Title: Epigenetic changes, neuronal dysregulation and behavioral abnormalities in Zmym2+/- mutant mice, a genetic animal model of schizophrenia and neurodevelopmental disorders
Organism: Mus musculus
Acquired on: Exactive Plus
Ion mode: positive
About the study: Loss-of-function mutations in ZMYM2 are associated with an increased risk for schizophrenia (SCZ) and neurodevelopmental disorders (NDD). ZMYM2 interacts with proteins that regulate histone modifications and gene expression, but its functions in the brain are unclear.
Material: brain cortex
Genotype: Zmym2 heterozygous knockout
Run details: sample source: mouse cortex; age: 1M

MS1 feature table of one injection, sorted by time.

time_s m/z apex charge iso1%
239 456.864 4.8e5 1 11
239 665.953 3.4e5 1 21
239 241.216 3.3e5 1 19
239 445.918 2.9e5 1 10
239 300.326 1.1e5 - -
239 270.279 7.4e4 - -
239 395.364 1.1e5 1 25
240 338.267 2.2e5 1 21
240 311.222 1.0e5 - -
240 236.084 7.4e4 - -
240 305.248 7.3e4 - -
240 227.248 1.8e5 - -
240 285.206 1.6e5 1 19
241 257.175 4.5e5 1 14
241 310.201 2.5e5 1 20
241 360.181 1.0e5 1 30
241 315.157 7.6e4 - -
241 286.274 5.5e5 1 19
241 240.232 4.9e5 1 18
241 267.196 2.5e5 - -
241 382.316 1.2e5 1 20
241 381.252 8.1e4 - -
241 402.228 1.3e5 - -
241 314.305 9.7e4 - -
241 374.197 7.4e4 - -
242 384.395 1.1e5 - -
242 221.154 5.4e5 1 15
242 407.183 1.9e5 1 32
242 360.275 7.2e4 - -
242 399.272 3.0e5 1 25
242 327.253 1.9e5 1 21
242 324.288 7.2e4 - -
243 331.188 6.9e5 1 21
243 367.246 5.4e5 1 20
243 346.332 3.9e5 1 28
243 313.237 2.0e5 - -
243 512.245 1.8e5 1 25
243 265.216 1.7e5 1 25
243 594.161 1.5e5 1 30
243 283.226 1.4e5 - -
243 289.178 1.2e5 1 21
243 340.248 1.0e5 - -
243 294.207 9.8e4 - -
243 384.139 7.1e4 - -
243 238.144 4.7e5 1 16
243 291.196 4.2e5 1 23
243 249.184 2.8e5 1 14
243 271.227 1.3e5 - -
243 432.311 8.6e4 1 29
243 414.301 7.3e4 - -
243 308.222 1.6e5 1 24
243 309.243 1.4e5 1 16
243 315.136 7.9e4 - -
243 440.278 1.2e5 1 31
244 341.094 1.8e5 1 19
244 450.321 7.7e4 - -
244 239.201 1.2e5 1 17
244 269.211 1.9e5 - -
244 286.238 1.5e5 - -
244 413.288 8.0e4 - -
244 335.125 7.6e4 - -
245 313.144 2.4e5 1 25
245 305.220 1.1e5 - -
245 242.284 1.1e5 1 20
245 346.135 3.7e5 1 22
245 315.093 1.0e5 - -
245 339.373 9.5e4 1 31
245 674.506 9.1e4 1 41
245 299.062 7.9e4 - -
245 224.063 2.5e5 - -
245 332.120 1.9e5 1 24
245 298.082 1.8e5 - -
245 281.051 1.4e5 - -
246 310.236 4.2e5 1 19
246 288.253 4.1e5 - -
246 320.256 2.7e5 1 19
246 298.274 2.5e5 - -
246 355.368 1.8e5 1 29
246 299.079 1.1e5 - -
246 271.190 4.8e5 - -
246 263.201 1.8e5 1 21
246 303.193 7.6e4 - -
246 228.269 2.1e5 1 20
246 358.295 8.1e4 - -
247 253.180 1.9e5 1 15
247 243.138 1.5e5 1 19
247 306.204 9.3e4 - -
247 223.096 8.3e4 - -
247 310.201 4.8e5 - -
247 284.222 3.8e5 1 17
247 514.224 1.1e5 1 29
247 272.194 8.8e4 - -
247 311.126 4.9e5 1 14
247 317.115 1.1e5 1 24
247 481.082 7.8e4 - -
247 396.104 1.9e5 1 19
247 253.144 9.8e4 - -
248 372.348 1.2e5 1 24
248 311.205 9.0e4 - -
248 257.211 7.8e4 - -
